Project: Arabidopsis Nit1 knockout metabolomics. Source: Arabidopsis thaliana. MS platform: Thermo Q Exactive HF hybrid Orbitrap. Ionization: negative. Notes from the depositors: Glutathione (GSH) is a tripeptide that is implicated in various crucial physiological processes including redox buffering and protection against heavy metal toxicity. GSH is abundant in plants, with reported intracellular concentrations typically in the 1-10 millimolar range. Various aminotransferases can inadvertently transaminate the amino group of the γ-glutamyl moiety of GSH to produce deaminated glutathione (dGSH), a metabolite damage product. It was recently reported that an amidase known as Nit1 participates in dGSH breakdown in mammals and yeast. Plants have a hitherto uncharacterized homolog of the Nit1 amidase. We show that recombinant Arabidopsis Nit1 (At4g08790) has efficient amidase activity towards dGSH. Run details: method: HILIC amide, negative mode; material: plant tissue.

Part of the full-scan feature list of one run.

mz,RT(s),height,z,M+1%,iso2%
201.802,400,1.1e6,-,-,-
208.064,400,6.7e5,1,17,5
179.840,400,3.8e5,-,-,-
101.006,400,3.2e5,-,-,-
181.837,400,2.8e5,-,-,-
507.099,400,2.1e5,-,-,-
133.050,401,9.5e5,-,-,-
625.142,401,8.4e5,1,35,-
419.110,401,7.0e5,1,21,-
108.021,401,6.5e5,-,-,-
71.265,401,6.2e5,-,-,-
193.815,401,5.8e5,-,-,-
494.134,401,4.6e5,-,-,-
459.079,401,4.5e5,1,27,-
343.020,401,4.2e5,-,-,-
593.113,401,3.9e5,-,-,-
71.266,401,3.4e5,-,-,-
523.148,401,2.5e5,-,-,-
345.017,401,2.1e5,-,-,-
477.089,401,3.3e6,1,22,5
445.904,401,8.0e5,1,18,89
384.987,401,6.0e5,1,21,-
152.010,401,3.5e5,-,-,-
317.124,401,3.4e5,-,-,-
63.459,401,3.1e5,-,-,-
449.897,401,2.9e5,-,-,-
263.890,401,2.1e5,-,-,-
370.039,402,6.7e5,1,16,-
609.087,402,4.3e5,-,-,-
187.860,402,3.9e5,-,-,-
261.893,402,2.9e5,-,-,-
189.857,402,2.6e5,-,-,-
386.013,402,9.3e5,1,10,-
358.994,402,6.0e5,1,16,41
146.965,402,3.4e5,-,-,-
110.898,402,2.8e5,-,-,-
255.019,402,2.7e5,-,-,-
142.998,403,2.7e6,1,5,-
133.050,403,2.2e6,1,5,-
208.985,403,2.1e6,-,-,-
